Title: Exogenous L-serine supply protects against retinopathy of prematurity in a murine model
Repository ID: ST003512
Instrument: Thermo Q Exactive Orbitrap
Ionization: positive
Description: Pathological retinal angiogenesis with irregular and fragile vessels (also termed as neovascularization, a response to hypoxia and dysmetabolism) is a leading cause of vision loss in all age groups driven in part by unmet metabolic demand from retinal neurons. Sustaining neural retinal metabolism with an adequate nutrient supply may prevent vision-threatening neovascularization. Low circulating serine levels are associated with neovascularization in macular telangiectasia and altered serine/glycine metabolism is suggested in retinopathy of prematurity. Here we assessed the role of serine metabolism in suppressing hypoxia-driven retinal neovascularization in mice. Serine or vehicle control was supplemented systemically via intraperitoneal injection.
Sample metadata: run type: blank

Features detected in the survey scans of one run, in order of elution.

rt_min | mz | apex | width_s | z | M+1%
13.05 | 222.0242 | 6.6e3 | 23 | - | -
13.05 | 257.9317 | 6.1e3 | 14 | - | -
13.07 | 324.0055 | 1.8e4 | 13 | - | -
13.07 | 299.9308 | 1.4e4 | 8 | - | -
13.07 | 261.9748 | 1.2e4 | 7 | - | -
13.07 | 340.0799 | 8.4e3 | 9 | - | -
13.07 | 97.0651 | 7.2e3 | 26 | - | -
13.10 | 283.9567 | 2.6e4 | 7 | - | -
13.10 | 377.9463 | 6.8e3 | 6 | - | -
13.10 | 184.0600 | 5.9e3 | 19 | - | -
13.12 | 299.9691 | 4.2e4 | 18 | - | -
13.12 | 322.0163 | 1.7e4 | 19 | - | -
13.12 | 297.9801 | 1.6e4 | 29 | - | -
13.12 | 142.0564 | 1.4e4 | 15 | - | -
13.12 | 402.9937 | 1.1e4 | 6 | - | -
13.12 | 330.0758 | 1.1e4 | 11 | - | -
13.12 | 141.0655 | 1.1e4 | 14 | - | -
13.12 | 221.0026 | 9.8e3 | 21 | - | -
13.12 | 389.0296 | 6.6e3 | 9 | - | -
13.14 | 120.9661 | 4.2e4 | 28 | - | -
13.14 | 116.0706 | 4.1e4 | 11 | - | -
13.14 | 364.9931 | 3.4e4 | 18 | - | -
13.14 | 367.0475 | 2.8e4 | 11 | - | -
13.14 | 466.0193 | 1.7e4 | 11 | - | -
13.14 | 422.9775 | 1.6e4 | 14 | - | -
13.14 | 345.9874 | 1.3e4 | 28 | - | -
13.14 | 359.9354 | 8.8e3 | 19 | - | -
13.14 | 221.9998 | 8.7e3 | 14 | - | -
13.14 | 98.0604 | 8.6e3 | 147 | - | -
13.14 | 177.0995 | 8.6e3 | 9 | - | -
13.14 | 133.0969 | 8.6e3 | 13 | - | -
13.14 | 402.9779 | 8.0e3 | 13 | - | -
13.14 | 88.4360 | 7.0e3 | 56 | - | -
13.14 | 160.0729 | 6.7e3 | 7 | - | -
13.14 | 545.9860 | 6.3e3 | 13 | - | -
13.14 | 78.3376 | 6.0e3 | 18 | - | -
13.14 | 249.0708 | 5.9e3 | 7 | - | -
13.17 | 104.0905 | 5.7e4 | 10 | - | -
13.17 | 305.0263 | 5.1e4 | 15 | - | -
13.17 | 86.0458 | 3.1e4 | 13 | - | -
